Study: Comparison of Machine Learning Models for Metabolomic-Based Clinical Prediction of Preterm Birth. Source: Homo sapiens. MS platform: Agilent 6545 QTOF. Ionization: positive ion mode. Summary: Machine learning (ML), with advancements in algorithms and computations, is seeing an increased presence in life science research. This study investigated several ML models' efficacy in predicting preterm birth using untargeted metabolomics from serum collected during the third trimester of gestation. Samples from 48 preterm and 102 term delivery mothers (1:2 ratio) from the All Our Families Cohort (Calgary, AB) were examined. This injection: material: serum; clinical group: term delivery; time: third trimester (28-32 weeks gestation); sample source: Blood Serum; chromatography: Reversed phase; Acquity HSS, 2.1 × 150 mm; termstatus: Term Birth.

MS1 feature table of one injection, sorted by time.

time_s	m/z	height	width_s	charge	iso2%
409	404.237	8.5e2	9	2	-
409	126.549	7.2e2	3	-	-
409	183.101	4.4e2	12	-	-
409	155.107	4.3e2	2	-	-
409	110.009	3.2e2	12	-	-
409	103.955	3.2e2	7	-	-
410	277.104	9.0e2	3	-	-
410	426.250	7.7e2	8	-	-
410	210.146	5.0e2	3	-	-
410	217.081	5.4e2	3	-	-
410	339.176	4.7e2	13	-	-
411	448.263	5.5e2	10	-	-
411	164.078	4.6e2	3	-	-
411	292.190	4.0e2	5	-	-
411	177.089	4.0e2	4	-	-
411	211.596	3.2e2	4	-	-
411	270.138	4.5e2	3	-	-
411	214.918	3.4e2	14	-	-
412	277.140	6.7e2	7	-	-
412	271.189	3.8e2	3	-	-
412	90.008	3.4e2	3	-	-
412	389.213	3.5e2	6	-	-
413	167.013	3.4e2	12	-	-
413	231.907	3.0e2	2	-	-
413	72.937	4.9e2	145	-	-
413	264.158	3.2e2	3	-	-
413	309.166	3.2e2	8	-	-
413	337.125	8.7e2	3	-	-
413	263.161	7.5e2	4	-	-
414	470.276	4.2e2	6	-	-
414	238.146	7.1e2	4	-	-
414	262.141	3.8e2	3	-	-
415	301.197	5.1e2	6	-	-
415	267.119	4.8e2	11	-	-
415	349.161	3.3e2	3	-	-
415	142.056	1.2e3	3	-	-
415	153.091	1.0e3	4	-	-
415	107.085	5.9e2	4	-	-
415	195.138	4.7e2	7	-	-
415	304.069	4.4e2	3	-	-
415	309.061	4.0e2	3	-	-
415	274.050	3.4e2	2	-	-
415	125.096	1.8e3	3	-	-
415	222.101	1.8e3	3	2	-
415	157.122	1.3e3	4	-	-
415	443.194	8.5e2	3	-	-
415	162.068	4.1e2	2	-	-
415	293.172	4.0e2	12	-	-
415	471.193	4.0e2	2	-	-
415	411.028	3.9e2	4	-	-
416	132.549	1.6e3	4	-	-
416	282.101	9.8e2	4	-	-
416	287.079	8.1e2	4	-	-
416	203.128	8.1e2	4	-	-
416	302.044	7.9e2	4	-	-
416	326.051	7.2e2	4	-	-
416	271.151	5.8e2	5	-	-
416	323.145	4.5e2	13	-	-
416	332.068	3.7e2	4	-	-
416	367.171	3.4e2	7	-	-
416	226.180	1.8e3	4	1	-
416	112.036	9.2e2	4	-	-
416	209.117	1.3e3	4	-	-
416	135.081	7.1e2	3	-	-
416	298.073	3.8e2	3	-	-
416	281.135	3.3e2	3	-	-
417	241.119	9.0e2	4	-	-
417	223.094	7.0e2	3	-	-
417	251.162	5.1e2	17	-	-
417	339.140	3.3e2	7	-	-
417	223.130	3.2e2	3	-	-
417	279.156	3.2e2	11	-	-
417	213.146	1.3e3	4	-	-
417	423.198	6.7e2	5	-	-
418	158.154	5.8e2	3	-	-
418	279.039	5.2e2	3	-	-
418	163.039	5.1e2	4	-	-
418	351.177	4.4e2	6	-	-
418	293.097	3.1e2	2	-	-
418	355.208	3.7e2	2	-	-
418	217.047	3.5e2	3	-	-
418	283.114	3.2e2	3	-	-
418	297.166	3.2e2	2	-	-
419	231.907	3.3e2	8	-	-
420	337.161	1.3e3	7	-	-
420	104.008	3.5e2	23	-	-
421	106.004	4.2e2	12	-	-
421	295.114	1.5e3	4	-	-
421	237.110	1.2e3	4	-	-
421	169.085	3.3e2	3	-	-
422	253.140	8.1e2	5	-	-
422	186.149	5.8e2	3	-	-
422	483.254	4.5e2	4	-	-
422	122.097	3.0e2	8	-	-
422	173.165	4.3e2	2	-	-
423	265.140	5.9e2	13	-	-
423	283.150	3.7e2	4	-	-
423	112.955	3.6e2	6	-	-
423	337.197	3.4e2	3	-	-
423	233.114	7.7e2	5	-	-
